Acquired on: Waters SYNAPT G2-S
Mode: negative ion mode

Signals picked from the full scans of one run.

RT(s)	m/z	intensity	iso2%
274	336.141	2.6e3	-
274	198.113	2.3e3	-
274	387.164	2.1e3	-
274	368.079	1.3e3	-
274	404.076	1.3e3	-
274	508.051	9.8e2	-
274	433.110	9.7e2	-
274	297.039	8.2e2	-
274	201.113	5.8e2	-
274	419.032	5.7e2	-
274	508.220	4.4e2	-
274	245.012	3.7e2	-
274	398.109	3.2e2	-
275	477.255	2.0e3	-
275	260.095	1.5e3	-
275	551.265	9.4e2	-
275	431.190	7.8e2	-
275	403.159	7.6e2	-
275	624.148	6.3e2	-
275	378.155	3.2e2	-
277	383.169	3.8e3	-
277	505.095	3.6e3	-
277	329.065	1.5e3	-
277	319.138	8.5e2	-
277	171.103	7.9e2	-
277	267.123	6.4e2	-
277	337.015	6.3e2	-
277	603.060	6.0e2	-
277	368.031	5.6e2	-
277	510.146	5.2e2	-
277	625.043	3.8e2	-
277	269.034	3.5e2	-
277	691.178	3.5e2	-
277	503.117	3.1e2	-
278	435.220	3.7e3	-
278	142.124	2.3e3	-
278	254.100	9.8e2	-
278	542.107	6.9e2	-
278	419.992	6.7e2	-
278	286.037	4.9e2	-
278	339.042	3.3e2	-
279	395.162	3.2e3	-
279	255.065	3.1e3	-
279	515.084	6.9e2	-
279	295.128	6.5e2	-
279	313.165	3.5e2	-
279	199.997	3.1e2	-
280	254.139	1.9e3	-
280	465.194	7.1e2	-
280	333.699	3.6e2	-
280	347.204	3.5e2	-
281	336.006	1.7e3	-
281	232.874	7.9e2	-
281	352.822	5.3e2	-
281	285.169	5.3e2	-
281	179.071	5.2e2	-
281	376.142	4.7e2	-
281	454.967	3.4e2	-
282	419.096	2.0e3	-
282	433.204	9.5e2	-
282	387.107	4.7e2	-
282	286.166	4.4e2	-
283	563.173	3.1e3	-
283	336.024	1.7e3	-
283	219.139	1.2e3	-
283	612.195	8.9e2	-
283	383.075	7.8e2	-
283	695.168	7.4e2	-
283	333.644	4.5e2	-
283	167.050	3.0e2	-
284	514.230	2.0e3	19
284	282.134	1.8e3	-
284	199.097	1.6e3	-
284	475.086	1.2e3	-
284	223.040	1.0e3	-
284	381.061	9.1e2	-
284	137.097	6.8e2	-
284	217.122	6.0e2	-
284	247.058	6.0e2	-
284	688.998	5.7e2	-
284	329.098	5.3e2	-
284	135.045	4.8e2	-
284	333.590	3.4e2	-
284	252.042	3.2e2	-
284	332.982	3.1e2	-
284	389.769	3.0e2	-
285	387.200	4.1e3	-
285	361.149	3.3e3	-
285	243.102	2.3e3	-
285	389.143	1.4e3	-
285	184.098	6.9e2	-
285	238.108	4.9e2	-
285	256.069	4.6e2	-
285	213.114	3.1e2	-
286	452.953	2.2e3	14
286	363.165	1.8e3	-
286	383.170	1.3e3	-
286	279.134	4.4e2	-
286	349.187	3.3e2	-
286	333.722	3.2e2	-
288	198.113	1.9e3	-
288	271.061	4.8e2	-
288	196.885	4.4e2	-
288	333.085	4.3e2	-
288	375.163	3.7e2	-
288	193.035	3.6e2	-
288	197.060	3.5e2	-
288	366.035	3.4e2	-
289	385.184	2.3e3	-
289	447.126	1.3e3	-
289	361.184	8.8e2	-
289	265.143	7.8e2	-
289	225.054	7.7e2	-
289	405.173	6.6e2	-
289	337.007	3.1e2	-
289	333.606	3.0e2	-
290	347.169	2.7e3	-
290	253.144	5.9e2	-
290	343.083	4.9e2	-
290	352.820	3.5e2	-
291	377.194	1.4e3	-
291	209.060	8.1e2	-
291	271.154	6.5e2	-
291	473.142	3.5e2	-
292	488.156	4.4e3	-
292	186.113	2.6e3	-
292	586.122	1.5e3	-
292	359.116	9.3e2	-
292	459.090	5.4e2	-
292	347.206	4.7e2	-
292	196.054	3.1e2	-
293	351.016	1.9e3	-
293	321.154	1.0e3	-
293	384.020	6.4e2	-
293	208.052	5.3e2	-
293	284.149	5.3e2	-
294	365.031	2.2e3	-
294	433.205	1.9e3	-
294	255.056	1.8e3	-
294	210.077	1.1e3	-
294	638.262	9.1e2	-
294	195.045	7.6e2	-
294	729.176	5.5e2	-
294	290.106	4.7e2	-
294	524.062	4.3e2	-
294	393.158	4.2e2	-
294	301.146	3.3e2	-
295	441.171	3.3e3	-
295	769.357	2.5e3	-
295	439.158	1.1e3	-
295	471.150	9.4e2	-
295	409.160	8.1e2	-
295	179.056	7.7e2	-
295	285.075	7.6e2	-
295	457.139	7.5e2	-
295	411.164	7.5e2	-
295	515.113	7.4e2	-
295	555.100	6.7e2	-
295	242.139	6.4e2	-
295	613.079	6.4e2	-
295	473.108	6.1e2	-
295	607.064	5.4e2	-
295	419.191	5.4e2	-
295	134.895	4.9e2	-
295	391.195	4.8e2	-
295	119.035	4.7e2	-
295	475.090	3.0e2	-
296	425.178	3.0e3	-
296	323.159	1.7e3	-
296	509.103	1.2e3	-
296	395.167	4.6e2	-
296	208.053	4.2e2	-
296	457.152	4.0e2	-
297	224.047	1.1e3	-
297	219.138	7.5e2	-
297	215.001	6.4e2	-
297	247.061	3.1e2	-
299	273.170	3.1e3	-
299	240.124	2.8e3	-
299	367.011	9.6e2	-
299	204.066	8.3e2	-
299	289.164	5.2e2	-
300	361.148	2.7e3	-
300	243.123	2.4e3	-
300	429.210	8.7e2	-
300	288.127	7.6e2	-
300	371.132	5.1e2	-
300	511.051	4.0e2	-
300	481.095	3.4e2	-
301	223.061	2.2e3	-
301	199.097	1.8e3	-
301	443.063	1.8e3	-
301	221.079	1.3e3	-
301	319.045	7.2e2	-
301	247.838	7.1e2	-
301	221.118	7.0e2	-
301	417.210	6.9e2	-
301	427.194	5.1e2	-
301	507.147	5.0e2	-
301	391.103	4.7e2	-
